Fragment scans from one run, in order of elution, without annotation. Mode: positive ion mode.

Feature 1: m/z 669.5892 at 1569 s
250.1091,28 280.2732,58 298.2915,22 311.2267,41 332.1772,33 341.3470,36 386.1874,25 388.7168,24
398.2336,36 439.2699,23 498.5892,60 507.0169,32 508.0111,31 537.3920,30 542.9840,26 571.4137,24
572.4595,47 587.3727,23 594.6672,23 602.5255,28 611.5870,41 613.3954,93 614.2068,30 626.7685,29
627.4820,91 648.7069,41 652.6030,100 653.3399,27

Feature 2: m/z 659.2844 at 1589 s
177.1348,1 295.8184,1 341.3980,1 356.1062,1 399.9446,1 517.4075,1 518.3887,6 524.8475,4
525.4512,1 532.5656,1 597.8793,1 607.3125,1 641.4168,4 642.5000,1 651.0565,22 651.8875,1
659.2805,100

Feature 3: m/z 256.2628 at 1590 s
58.0390,24 102.1014,57 108.9422,21 116.0518,92 144.0509,10 158.1973,40 164.1184,48 196.2133,100
201.1908,53 214.9693,25 238.0975,87 242.1064,38

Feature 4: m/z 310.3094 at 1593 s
114.1085,10 123.1198,5 128.1343,20 137.0139,5 142.0365,24 149.0761,10 156.0907,30 167.0938,5
170.1495,27 177.2204,7 184.2004,22 184.9026,3 198.1927,27 212.2494,32 223.2781,5 226.1745,31
226.7750,4 228.1981,6 240.2114,24 247.2464,92 254.3140,26 265.2524,76 274.6956,3 275.2971,6
292.2723,10 310.3062,100

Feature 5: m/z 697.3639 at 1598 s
287.2985,5 319.7103,4 341.3140,13 381.0282,6 386.2875,6 409.2796,4 431.3934,6 436.7582,4
470.4680,6 481.7943,4 488.3375,4 527.9264,6 555.4811,5 556.5044,14 577.5490,25 593.2167,5
598.5272,5 599.5022,100 600.7348,4 635.5482,7 637.2875,46 638.2131,9 639.5344,5 652.4146,14
654.4590,9 668.3697,4 679.5054,50 680.3944,18

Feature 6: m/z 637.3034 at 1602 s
337.0320,17 363.1508,5 393.0706,68 413.1421,11 449.1044,7 469.1405,16 525.1967,25 581.2795,100

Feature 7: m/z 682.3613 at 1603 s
198.1203,12 288.1022,13 295.2659,26 307.2056,30 341.3575,66 342.3159,33 395.6825,15 398.0613,45
399.0690,25 414.1877,29 415.4218,16 432.9545,14 449.1815,13 493.4420,17 505.1912,27 541.4407,22
557.2768,14 562.4569,29 578.9415,12 580.4481,15 589.7697,13 630.5460,26 637.4730,30 649.3763,49
663.4763,14 664.4725,100 665.6240,58 678.0995,18

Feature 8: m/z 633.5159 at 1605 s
95.0854,3 194.1149,81 206.1147,3 220.1305,100 318.2401,19 320.2559,18 336.2505,17 633.5176,27

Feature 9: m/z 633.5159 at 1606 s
193.1536,7 194.1769,28 220.0749,39 222.0887,4 265.2778,9 267.3039,4 293.2414,16 318.2295,64
319.2993,8 320.2208,71 323.2661,4 336.3121,100 338.2551,5 349.3608,4 391.1332,20 392.3398,5
394.0345,3 462.4691,16 491.4095,10 492.4730,6 557.5299,11 559.6447,5 575.6253,22 615.5711,12

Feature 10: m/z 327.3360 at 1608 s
83.0933,11 95.0781,27 109.1387,14 111.1472,8 111.9559,4 132.9912,5 137.0522,10 149.1375,7
183.1699,4 193.2022,9 215.1524,13 221.1852,7 227.2195,6 237.0552,6 245.2032,8 251.0305,79
253.2391,83 255.3213,18 269.1102,5 271.2920,100 272.0526,6 281.2012,26 282.2731,16 285.3564,5
291.2912,7 297.3595,5 299.2367,13 310.3872,13

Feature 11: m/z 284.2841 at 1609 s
150.1130,4 151.0641,3 152.1830,3 164.1777,4 165.1330,3 185.1519,3 199.1536,5 213.2480,3
227.2538,3 247.1944,7 248.2177,56 249.2148,47 266.2271,100 267.2310,97

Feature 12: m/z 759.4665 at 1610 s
184.0361,3 217.0673,10 219.0599,19 280.9558,6 282.1379,7 430.1298,5 468.1810,30 491.1460,5
502.9895,3 504.1329,8 523.3691,4 524.2719,100 556.5169,4 574.2715,11 605.5913,6 618.5112,12
628.9515,5 630.1912,68 686.2708,16 696.6904,3 699.4783,5 701.5651,8 716.4843,9 723.4253,4
740.7456,4 741.5303,35 742.5447,10

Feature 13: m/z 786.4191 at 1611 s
184.2192,10 278.1809,16 308.0461,8 361.3659,11 364.2356,10 378.3172,8 401.2919,11 402.4048,9
493.2146,9 501.9542,18 518.2490,9 520.3025,15 548.3228,36 567.6357,11 586.6523,20 591.4699,9
601.4526,14 604.8619,10 608.2444,11 645.5370,100 663.4869,8 674.4462,12 676.4688,9 738.3466,8
743.5173,44 756.8245,16 759.3171,9 768.4216,93

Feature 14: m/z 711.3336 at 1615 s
175.0302,33 291.1925,30 338.8525,40 341.3795,47 379.2888,35 444.9446,52 447.7395,45 460.2708,51
462.0942,32 483.3457,68 489.3552,30 502.9756,38 506.1300,59 543.5503,72 547.5382,56 613.4585,68
618.2896,61 622.4187,55 648.1428,33 653.4023,36 659.4465,31 665.0270,34 672.3903,33 675.1702,30
679.6715,49 693.4847,72 694.3772,30 700.3309,100

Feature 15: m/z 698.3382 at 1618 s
259.0481,13 341.3044,60 359.3555,19 368.2789,31 384.2744,24 387.3579,27 389.3642,13 414.3823,13
416.1425,38 475.6596,24 483.3789,18 493.2646,19 527.3670,28 567.4603,31 576.7944,21 582.5350,22
601.4086,51 602.6392,27 625.2164,40 627.3072,35 655.4397,36 657.2747,26 662.5359,14 668.7097,21
672.3375,25 681.5916,100 682.4496,35 683.5463,24

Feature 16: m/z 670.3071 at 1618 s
191.1559,18 213.8744,35 215.0851,61 217.1285,33 285.3217,37 289.1356,42 297.0622,38 341.2831,58
364.1256,20 387.2311,51 395.1356,25 399.1475,56 497.5522,74 516.5799,48 524.3657,35 530.3134,84
574.3548,76 590.6940,93 626.5228,59 627.7903,100 643.4371,27 646.1453,67 653.7843,72 654.7228,66

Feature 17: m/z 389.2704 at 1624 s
119.0791,3 170.1273,18 171.0697,9 184.2157,7 206.0201,27 207.1118,8 207.7852,5 251.3123,3
297.0680,4 306.1139,29 307.2103,45 315.1816,4 330.3855,3 371.3472,13 372.2645,38 373.2738,100

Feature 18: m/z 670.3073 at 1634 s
230.2827,4 256.2287,3 280.2532,6 296.2809,4 298.1413,10 306.7617,4 332.3828,4 355.3641,5
473.4041,4 611.5110,16 612.5888,6 653.1769,100

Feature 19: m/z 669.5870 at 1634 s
221.2433,5 230.2225,9 231.9964,6 242.1962,12 263.1731,5 280.2240,42 296.3539,6 298.2316,45
305.0905,58 306.1256,41 332.2371,15 354.2842,24 364.3294,11 365.4417,9 369.2328,12 372.3100,11
455.5223,7 545.3519,7 585.3786,8 589.6155,6 593.5146,6 611.4489,100 612.0589,10 613.3132,65
614.2113,8 626.3271,16 651.4745,42 652.2771,7

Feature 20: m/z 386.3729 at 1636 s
104.9387,7 204.0569,100 206.0715,15 254.2029,7 262.9208,6 318.9284,6 352.8305,8 368.3363,8
370.2285,24

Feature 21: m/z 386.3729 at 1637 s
131.0137,14 133.1110,6 200.9640,5 228.0570,17 249.1247,17 288.1921,14 314.1867,5 329.1114,24
330.1082,21 330.9778,23 340.2722,12 344.3398,9 345.2741,10 354.3747,7 368.2402,39 369.3074,100
370.1768,42

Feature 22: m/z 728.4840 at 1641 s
183.9764,100 185.0342,9 605.2531,4 606.3325,8 685.4650,5 686.4431,11 711.4819,4 728.4834,9

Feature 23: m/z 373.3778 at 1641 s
111.0443,5 187.0966,9 199.0599,4 298.1311,4 340.1770,6 341.1834,6 357.1366,100

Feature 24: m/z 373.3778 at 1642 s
111.0247,13 187.0976,100 194.1930,14 195.1803,31 221.0120,64 227.0247,19 240.2898,15 241.2996,30
261.0930,21 263.7518,47 336.0734,52 355.3321,71 356.2142,72 357.1039,66 361.8843,31

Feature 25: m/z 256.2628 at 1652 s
71.0708,18 102.1151,100 116.1501,14 121.0984,22 135.0334,17 144.1445,14 149.0176,8 158.1943,13
186.2295,23 200.2532,17 220.2481,5 238.2011,27

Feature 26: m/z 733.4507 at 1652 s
143.1358,4 184.0731,100 185.0768,19 191.1429,27 282.9231,4 319.0715,4 328.0386,4 393.3377,4
437.0994,4 486.5834,4 552.1678,4 676.1324,5

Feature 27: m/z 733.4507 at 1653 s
184.1043,26 366.1439,25 394.1691,39 397.3187,28 438.2590,34 449.2010,24 450.1389,73 467.1874,26
469.4061,32 506.4262,32 574.3240,54 592.5391,35 593.7914,33 611.4784,35 613.5094,32 626.6846,38
635.5275,32 636.7612,47 662.7009,32 689.4573,28 690.3556,24 691.5070,66 698.4718,63 700.6162,24
714.7715,44 715.6418,51 716.4916,100 717.3289,51

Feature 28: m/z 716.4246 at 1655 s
179.2213,3 191.0830,6 207.0717,47 285.1411,11 395.3582,4 408.9683,3 410.1567,100 426.3478,4
454.3040,5 508.3290,8 510.2910,6 548.2449,35 575.8417,4 604.3759,11 641.7542,3 642.5217,4
645.7126,5 652.4647,3 657.8156,4 659.1990,9 660.4600,31 673.4214,3 698.5081,7 699.4080,5

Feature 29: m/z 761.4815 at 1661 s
135.0801,12 149.0957,4 151.0751,27 163.1477,4 184.0730,62 185.0768,7 191.1428,100 207.1376,26
452.2175,3

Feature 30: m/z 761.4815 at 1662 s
183.9488,8 207.0393,8 410.1363,10 548.0928,11 604.2253,4 620.5020,5 642.3800,6 660.3114,11
698.3925,92 716.3708,100 717.1707,4 743.5055,6

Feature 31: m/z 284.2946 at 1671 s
199.1438,3 213.1537,4 247.1849,3 248.1713,56 249.1668,20 265.2453,4 266.2119,100 267.1925,39

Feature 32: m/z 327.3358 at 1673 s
124.0644,6 133.1398,6 163.1242,7 175.1382,42 186.1402,6 205.1422,6 215.1743,7 223.1750,6
235.0292,8 239.1132,15 245.2321,8 250.9521,84 253.2094,8 255.1680,27 267.1209,21 271.1347,27
273.2664,10 274.2168,17 281.1679,34 282.0259,6 285.0694,8 291.2182,10 293.2672,6 295.2944,15
297.2920,8 299.3178,20 309.2030,100 310.2202,11

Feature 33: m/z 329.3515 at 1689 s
111.0250,6 148.9275,5 171.1493,6 179.1494,20 183.1413,5 197.1954,7 199.0302,7 213.2365,4
216.1403,9 219.0045,6 227.2310,9 229.0812,12 247.0394,5 250.9573,47 253.0705,76 265.1653,30
273.1669,8 284.1421,24 311.2515,86 312.2255,100 320.1857,13

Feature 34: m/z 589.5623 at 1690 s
115.0760,8 117.0904,18 118.9017,6 132.0588,6 175.1308,9 181.0835,6 206.0914,5 258.0978,6
261.3064,6 294.6974,6 295.0526,6 304.0728,6 305.0598,6 306.2768,100 453.7928,7 574.5931,7

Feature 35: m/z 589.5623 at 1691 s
134.0052,6 201.1224,8 221.1094,7 225.2041,10 263.7868,18 292.1833,9 295.2646,9 306.2657,59
307.2074,12 414.2606,8 448.4717,22 449.4469,11 459.4826,23 460.4447,9 492.5426,11 499.6108,9
504.1021,10 517.2836,7 529.5359,10 534.1129,7 537.4576,10 544.4504,7 546.4158,22 547.3423,10
553.6534,9 571.4857,100 572.2764,26 575.3201,23

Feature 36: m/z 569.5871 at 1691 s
125.9362,3 127.9662,3 155.1556,4 182.2124,4 284.2948,49 285.2979,100 286.3012,50 336.9323,4
396.9193,5 411.9572,4 484.2993,4

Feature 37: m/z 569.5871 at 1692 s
284.2194,57 285.2200,100 286.2465,53

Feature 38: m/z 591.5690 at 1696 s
169.9664,19 265.2006,15 270.2255,32 280.2056,25 287.2327,25 306.2954,48 312.2534,26 341.3278,35
363.1370,30 414.2534,16 418.7973,25 430.5164,39 448.4641,19 451.4800,16 465.2586,59 477.9437,70
498.8552,80 505.2190,20 506.3599,25 518.5278,46 530.7751,27 538.5219,16 549.2671,27 563.5166,21
565.1819,21 573.3311,100 574.4044,20 575.6343,37

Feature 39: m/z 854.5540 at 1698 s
184.0548,10 496.4637,7 504.4075,9 588.1514,9 628.3334,6 629.4417,8 653.6890,6 655.0930,7
671.7106,5 682.5809,6 713.7758,16 731.5282,5 733.5125,15 740.5400,10 756.5223,7 766.5443,8
767.6071,8 769.4877,7 771.7360,8 795.5343,9 800.5502,10 811.6011,30 813.0975,7 818.5582,12
819.6003,7 833.6191,7 836.6576,100 837.4242,14

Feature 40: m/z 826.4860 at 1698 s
184.0732,100 206.0731,3 220.0522,4 303.1258,7 505.3075,5 643.4230,17 684.3422,6 750.3895,4
767.4164,33

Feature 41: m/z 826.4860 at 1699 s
184.0659,4 435.3955,4 524.3741,6 641.3583,6 659.6695,3 685.5801,14 728.6715,4 767.4570,100
790.5103,16 808.5460,38 809.4932,21

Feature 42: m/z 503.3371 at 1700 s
341.3281,8 405.2712,4 485.3167,100 486.2455,7

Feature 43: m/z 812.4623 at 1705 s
184.0392,34 341.3107,6 518.5608,3 524.4834,7 627.6780,9 634.4342,22 653.5056,5 671.6194,29
725.3873,4 751.8506,4 753.4041,47 754.3770,3 769.4611,15 776.5830,6 781.2933,3 794.6067,100
795.5770,11 812.4592,28

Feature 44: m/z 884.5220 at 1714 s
184.0027,20 185.0286,10 563.5331,5 600.5084,4 624.6702,5 681.7338,7 699.5271,14 717.4645,12
740.6630,5 743.5378,8 760.5477,5 761.7167,6 766.6621,4 767.6216,27 768.7739,12 785.0997,4
786.6379,6 797.4982,44 799.2275,7 825.5531,9 829.6106,4 840.6359,4 841.5621,7 846.5980,3
847.7312,72 848.6777,30 865.7158,100 866.5929,60

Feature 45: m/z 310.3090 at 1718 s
97.1200,4 114.0780,6 127.9988,3 184.2231,5 193.1406,7 195.1645,14 212.1210,12 240.1284,15
251.0739,26 265.2052,7 275.3273,55 293.2731,100

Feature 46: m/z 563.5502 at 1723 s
121.0861,16 145.0784,36 149.1048,11 175.0925,27 223.0127,14 312.8410,48 331.9369,31 332.7644,39
335.2731,12 363.1979,28 364.4306,11 406.4842,15 410.1200,37 434.2046,10 453.3886,11 458.3639,13
469.4099,12 475.1987,21 477.3653,18 489.2096,12 491.3718,24 505.3586,7 520.1893,10 521.5687,10
528.6007,20 542.8324,13 545.4379,17 563.5494,100

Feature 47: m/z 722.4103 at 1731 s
213.1107,5 532.2886,97 533.2917,100 722.4181,51

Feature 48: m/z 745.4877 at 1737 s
184.0847,21 311.1861,28 364.1575,86 440.2903,32 445.2458,23 463.3147,24 478.2830,26 505.4799,12
512.4585,23 554.3666,19 555.3025,71 568.2216,16 589.6277,14 590.4110,24 604.6244,22 616.4982,15
621.3676,14 635.4705,14 646.7125,33 648.6180,12 685.8052,22 695.7443,26 701.6591,28 702.5773,14
717.0660,12 726.7704,29 727.7004,73 728.5983,100

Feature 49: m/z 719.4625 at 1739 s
233.2282,11 391.1019,19 415.4363,13 418.4677,17 452.7074,17 463.2023,12 467.4528,17 470.2531,18
477.6911,13 481.3627,11 500.3876,44 501.3277,33 509.2906,14 530.3622,14 595.6057,10 608.7335,11
621.5089,33 633.4698,14 640.5419,29 646.2966,16 662.5609,17 663.3512,14 664.7426,36 669.1970,17
676.5778,25 677.6758,21 701.8751,27 702.5122,100

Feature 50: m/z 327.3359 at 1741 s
89.1009,4 125.1532,4 133.0778,5 171.1693,4 174.8658,7 177.0208,5 189.2287,3 195.1030,4
211.0282,3 221.2042,7 249.0209,3 251.0179,100 251.8890,8 253.2389,5 255.2206,42 267.0227,10
268.0956,3 271.2131,18 281.2579,7 285.1004,4 299.2180,16 309.2054,69 310.1884,11

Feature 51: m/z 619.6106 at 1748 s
183.0254,53 190.1081,11 224.0800,25 313.3896,100 364.3628,32 439.2073,53 468.4236,52 527.5528,60
545.7082,26 573.4763,28 577.5681,17 592.3309,25 601.4605,95 603.5588,18

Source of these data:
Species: Mus musculus
MS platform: LTQ Orbitrap Velos
Sample: material: brain cortex; method: LC-MS/MS lipidomics, positive mode, C18 150 mm; time: 6 days; treatment: West Nile virus E218A mutant; extract: MPLEx chloroform/methanol, lipid phase; strain: C57BL/6J
Title: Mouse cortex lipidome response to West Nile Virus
